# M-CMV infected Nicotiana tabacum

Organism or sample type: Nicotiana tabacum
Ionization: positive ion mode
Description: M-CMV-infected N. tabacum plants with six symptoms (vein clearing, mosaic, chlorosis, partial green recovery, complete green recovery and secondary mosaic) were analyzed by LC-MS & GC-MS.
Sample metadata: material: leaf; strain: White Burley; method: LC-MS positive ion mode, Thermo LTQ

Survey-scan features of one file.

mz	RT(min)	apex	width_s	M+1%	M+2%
464.3	5.01	3.8e4	2	32	-
612.3	5.01	2.2e4	1	44	-
463.4	5.01	1.7e4	11	-	-
883.3	5.01	1.3e4	11	55	-
519.4	5.01	1.2e4	9	-	-
864.7	5.01	1.1e4	10	-	-
629.3	5.01	1.1e4	7	60	-
176.1	5.01	1.1e4	7	-	-
961.9	5.01	1.0e4	5	-	-
578.6	5.01	4.8e4	3	-	-
525.5	5.01	3.5e4	4	-	-
583.5	5.01	3.4e4	2	-	-
469.4	5.01	2.6e4	3	45	-
653.6	5.01	1.5e4	4	-	-
561.3	5.01	1.3e4	4	-	-
518.6	5.01	1.3e4	10	-	-
482.5	5.01	1.2e4	4	-	-
399.4	5.01	1.2e4	22	-	-
820.8	5.01	1.1e4	4	-	-
581.5	5.01	1.0e4	3	-	-
414.4	5.01	1.0e4	17	-	-
698.8	5.01	1.0e4	5	-	-
322.2	5.02	2.9e4	3	-	-
599.6	5.02	2.6e4	10	46	-
271.3	5.02	2.6e4	4	-	-
323.3	5.02	2.4e4	7	-	-
266.2	5.02	2.2e4	3	-	-
992.9	5.02	2.1e4	3	-	-
623.5	5.02	1.9e4	7	-	-
864.1	5.02	1.6e4	15	-	-
520.3	5.02	1.5e4	10	-	-
879.6	5.02	1.3e4	3	-	-
727.7	5.02	1.1e4	4	-	-
668.6	5.02	1.1e4	4	-	-
733.5	5.02	1.1e4	5	-	-
340.3	5.03	5.7e4	3	-	-
244.2	5.03	3.8e4	2	-	-
368.3	5.03	3.3e4	3	-	-
273.4	5.03	2.2e4	6	-	-
723.7	5.03	1.2e4	8	-	-
566.3	5.03	1.1e4	3	-	-
589.4	5.03	1.0e4	10	-	-
574.6	5.03	1.0e4	6	-	-
314.4	5.03	2.2e4	3	-	-
669.6	5.03	2.0e4	4	44	-
870.4	5.03	1.8e4	4	-	-
237.2	5.03	1.5e4	14	-	-
591.6	5.03	1.3e4	4	-	-
969.8	5.03	1.3e4	3	-	-
810.6	5.03	1.3e4	4	-	-
998.7	5.03	1.3e4	3	-	-
243.4	5.03	1.2e4	4	-	-
570.6	5.03	1.2e4	10	-	-
523.3	5.03	1.1e4	3	-	-
587.5	5.03	1.1e4	6	-	-
251.3	5.04	4.6e4	2	-	-
86.3	5.04	4.3e4	5	-	-
334.3	5.04	4.3e4	5	-	-
384.3	5.04	3.9e4	2	-	-
840.8	5.04	2.1e4	6	-	-
494.3	5.04	1.5e4	10	-	-
970.9	5.04	1.3e4	3	-	-
476.2	5.04	1.2e4	2	-	-
637.5	5.04	1.1e4	3	-	-
664.4	5.04	1.0e4	5	-	-
477.3	5.04	1.0e4	3	-	-
544.3	5.04	1.0e4	5	-	-
551.6	5.05	2.9e4	2	-	-
546.3	5.05	1.9e4	2	-	-
908.8	5.05	1.8e4	2	-	-
396.4	5.05	1.7e4	3	-	-
447.4	5.05	1.5e4	6	-	-
706.4	5.05	1.3e4	2	-	-
443.3	5.05	1.2e4	2	-	-
712.5	5.05	9.9e3	6	-	-
352.2	5.05	4.5e4	4	-	-
990.6	5.05	4.1e4	1	86	-
360.2	5.05	3.1e4	2	-	-
418.4	5.05	2.9e4	3	-	-
365.4	5.05	2.9e4	2	-	-
792.9	5.05	2.0e4	3	79	-
815.8	5.05	1.5e4	6	-	-
863.3	5.05	1.4e4	3	-	-
813.6	5.05	1.3e4	6	-	-
707.8	5.05	1.2e4	4	-	-
640.5	5.05	1.2e4	4	-	-
692.5	5.05	1.1e4	6	-	-
619.6	5.05	1.0e4	8	-	-
643.4	5.06	5.3e4	2	38	-
300.4	5.06	3.6e4	2	-	-
355.5	5.06	3.6e4	7	-	-
321.3	5.06	3.3e4	2	-	-
437.4	5.06	2.9e4	2	-	-
400.4	5.06	2.7e4	4	-	-
989.6	5.06	2.7e4	2	-	-
433.2	5.06	2.0e4	2	-	-
493.6	5.06	1.5e4	4	-	-
505.5	5.06	1.1e4	14	-	-
621.6	5.06	1.1e4	5	-	-
492.4	5.06	1.0e4	7	-	-
